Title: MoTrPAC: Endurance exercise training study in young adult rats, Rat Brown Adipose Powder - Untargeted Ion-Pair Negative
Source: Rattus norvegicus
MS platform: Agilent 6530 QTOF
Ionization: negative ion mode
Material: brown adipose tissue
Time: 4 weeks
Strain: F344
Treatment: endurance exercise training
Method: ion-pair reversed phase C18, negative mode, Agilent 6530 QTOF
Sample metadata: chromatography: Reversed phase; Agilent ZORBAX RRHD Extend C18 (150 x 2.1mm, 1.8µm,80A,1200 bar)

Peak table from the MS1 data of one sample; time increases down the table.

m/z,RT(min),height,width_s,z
615.011,13.89,2.4e3,13,-
870.069,13.89,1.9e3,39,-
786.055,13.89,1.8e3,13,-
426.260,13.92,3.1e3,4,-
783.077,13.94,2.3e3,12,-
499.287,13.95,5.3e3,5,1
1085.064,13.95,2.3e3,9,-
1005.045,13.95,2.1e3,5,-
1197.066,13.95,1.8e3,12,-
498.292,13.97,4.2e3,7,-
473.219,13.97,3.1e3,20,-
649.013,13.97,1.9e3,7,-
411.250,13.99,7.8e3,5,-
468.266,13.99,2.9e3,35,-
472.257,13.99,2.5e3,21,-
1147.049,13.99,2.4e3,7,-
942.224,13.99,2.1e3,5,-
546.266,13.99,2.1e3,14,-
1041.044,13.99,1.9e3,17,-
920.243,14.00,7.3e3,6,1
1131.059,14.00,2.6e3,12,-
1170.065,14.00,2.1e3,8,-
1101.059,14.00,2.1e3,11,-
1111.051,14.00,2.1e3,15,-
1151.059,14.00,2.0e3,17,-
996.741,14.02,9.0e3,16,-
953.044,14.02,4.1e3,53,1
1197.058,14.02,2.4e3,13,-
1029.044,14.02,2.3e3,15,-
1067.046,14.02,2.3e3,12,1
1079.053,14.02,2.2e3,16,-
1025.037,14.02,1.8e3,6,-
1166.696,14.05,6.1e3,15,-
1038.020,14.05,3.9e3,36,-
572.309,14.05,3.3e3,6,-
389.309,14.05,3.2e3,12,-
1195.061,14.05,2.9e3,13,-
1155.060,14.05,2.9e3,12,1
467.286,14.05,2.7e3,25,-
1145.051,14.05,2.2e3,9,-
1177.060,14.05,2.1e3,11,1
1065.045,14.05,2.1e3,16,-
1180.067,14.05,2.0e3,6,1
1017.041,14.05,2.0e3,11,-
1083.053,14.05,2.0e3,14,-
1063.051,14.05,1.8e3,12,-
1103.051,14.07,2.3e3,16,-
1081.682,14.09,7.6e3,7,-
1173.019,14.09,3.0e3,7,-
1111.012,14.09,2.6e3,10,-
280.150,14.09,2.5e3,7,-
389.296,14.10,3.1e3,7,-
1091.008,14.10,2.9e3,10,-
1179.022,14.10,2.7e3,7,-
544.262,14.10,2.2e3,7,-
1194.036,14.10,2.1e3,8,-
391.277,14.10,2.0e3,10,-
1118.024,14.10,1.9e3,7,-
910.980,14.10,1.9e3,8,-
512.268,14.12,8.7e3,6,-
534.246,14.12,5.6e3,5,-
1093.013,14.12,3.1e3,9,-
1139.016,14.12,2.8e3,7,1
1189.019,14.12,2.7e3,9,-
1083.006,14.12,2.5e3,12,-
1177.019,14.12,2.5e3,6,-
115.916,14.12,2.3e3,10,-
1003.011,14.12,2.0e3,6,-
1160.030,14.12,1.9e3,7,-
328.185,14.15,3.4e3,30,-
1108.995,14.15,2.9e3,27,-
1069.009,14.15,2.9e3,8,-
1070.998,14.15,2.7e3,31,-
527.311,14.15,2.6e3,5,-
1073.011,14.15,2.5e3,6,-
1045.006,14.15,2.5e3,9,-
1021.004,14.15,2.5e3,9,1
472.239,14.15,2.5e3,8,-
1031.009,14.15,2.3e3,9,-
1016.998,14.15,2.3e3,17,-
1179.001,14.17,3.4e3,28,-
1176.999,14.17,3.4e3,28,-
1148.998,14.17,3.4e3,27,-
132.918,14.17,3.3e3,30,-
1169.004,14.17,2.7e3,5,-
1048.994,14.17,2.6e3,33,-
1034.997,14.17,2.5e3,26,-
402.281,14.17,2.1e3,34,-
1128.997,14.19,3.3e3,25,-
1143.001,14.19,3.2e3,29,-
1171.000,14.19,3.2e3,27,-
1104.999,14.19,2.8e3,27,-
1126.994,14.19,2.7e3,28,-
1008.988,14.19,2.2e3,7,-
968.984,14.19,2.1e3,8,-
1084.013,14.19,2.1e3,9,-
938.989,14.19,2.0e3,18,-
1016.251,14.20,7.7e3,6,1
1088.990,14.20,3.3e3,25,-
1113.001,14.20,3.2e3,20,-
1175.000,14.20,3.0e3,30,-
1140.998,14.20,2.9e3,26,-
1132.998,14.20,2.9e3,30,-
467.265,14.20,2.8e3,12,-
1064.998,14.20,2.6e3,33,-
1010.988,14.20,2.4e3,27,-
1038.229,14.20,2.3e3,9,-
1012.992,14.20,2.1e3,8,-
924.982,14.20,1.9e3,8,-
918.986,14.20,1.9e3,36,-
1081.667,14.22,8.2e3,14,-
564.268,14.22,6.6e3,5,-
980.982,14.22,4.4e3,30,-
283.124,14.22,4.2e3,7,-
1072.990,14.22,3.4e3,19,-
1172.998,14.22,3.3e3,29,-
1146.998,14.22,3.3e3,28,-
1099.001,14.22,3.1e3,26,-
1157.000,14.22,3.0e3,27,-
1165.000,14.22,3.0e3,28,-
1123.998,14.22,2.9e3,11,1
1116.000,14.22,2.9e3,8,-
1054.990,14.22,2.8e3,8,-
1070.987,14.22,2.8e3,8,-
1046.988,14.22,2.7e3,15,-
1028.992,14.22,2.5e3,33,-
1042.996,14.22,2.5e3,28,-
1060.012,14.22,2.3e3,8,-
1030.984,14.22,2.3e3,7,-
996.694,14.24,9.2e3,15,-
1166.640,14.24,7.1e3,14,-
1163.000,14.24,3.6e3,24,-
1188.999,14.24,3.0e3,28,1
1092.998,14.24,2.9e3,27,-
1036.004,14.24,2.9e3,30,1
1058.994,14.24,2.7e3,29,-
1020.989,14.24,2.5e3,16,-
1002.995,14.24,2.5e3,29,-
1004.993,14.24,2.3e3,23,-
990.991,14.24,2.1e3,19,-
1022.987,14.24,2.1e3,15,-
948.987,14.24,2.0e3,24,-
231.934,14.25,5.1e3,27,-
1037.989,14.25,4.2e3,36,1
1117.000,14.25,3.4e3,26,-
1155.001,14.25,3.0e3,28,-
1153.002,14.25,2.9e3,27,-
415.334,14.25,2.8e3,13,-
1137.005,14.25,2.7e3,29,-
1062.007,14.25,2.7e3,18,1
1172.009,14.25,2.4e3,10,-
1056.992,14.25,2.4e3,15,-
946.991,14.25,2.2e3,28,-
968.000,14.25,2.2e3,33,-
978.991,14.25,2.0e3,18,-
485.253,14.25,2.0e3,10,-
952.995,14.27,5.2e3,16,-
316.906,14.27,5.1e3,19,-
1120.998,14.27,3.5e3,29,-
1130.999,14.27,3.3e3,24,1
984.974,14.27,3.2e3,8,-
1158.996,14.27,3.2e3,27,-
1078.993,14.27,3.2e3,21,-
1145.001,14.27,3.1e3,29,-
1128.008,14.27,3.0e3,32,-
1072.004,14.27,3.0e3,34,-
280.145,14.27,2.9e3,10,-
1050.990,14.27,2.9e3,15,-
1068.995,14.27,2.9e3,26,-
1134.011,14.27,2.8e3,36,-
1096.999,14.27,2.8e3,27,-
1095.000,14.27,2.7e3,27,-
1074.992,14.27,2.7e3,19,-
1052.992,14.27,2.7e3,29,-
1090.990,14.27,2.7e3,10,-
1040.988,14.27,2.5e3,22,-
1044.995,14.27,2.5e3,29,-
998.993,14.27,2.0e3,25,-
948.010,14.27,1.9e3,15,-
992.254,14.29,8.0e3,6,1
1183.002,14.29,3.6e3,25,-
1136.990,14.29,3.4e3,14,-
494.267,14.29,3.2e3,9,-
1110.997,14.29,3.2e3,22,-
1086.999,14.29,2.8e3,26,-
1030.998,14.29,2.6e3,23,-
969.995,14.29,2.4e3,28,-
991.998,14.29,2.3e3,36,1
946.216,14.29,2.2e3,14,-
1014.237,14.29,2.2e3,7,1
1008.995,14.29,2.1e3,21,-
1000.987,14.29,2.1e3,27,-
986.981,14.29,1.9e3,8,-
572.288,14.30,5.5e3,29,1
434.269,14.30,4.9e3,6,1
1167.000,14.30,3.6e3,29,1
1114.014,14.30,3.1e3,23,-
1080.990,14.30,3.1e3,28,1
1102.005,14.30,3.0e3,15,1
1119.000,14.30,2.9e3,30,-
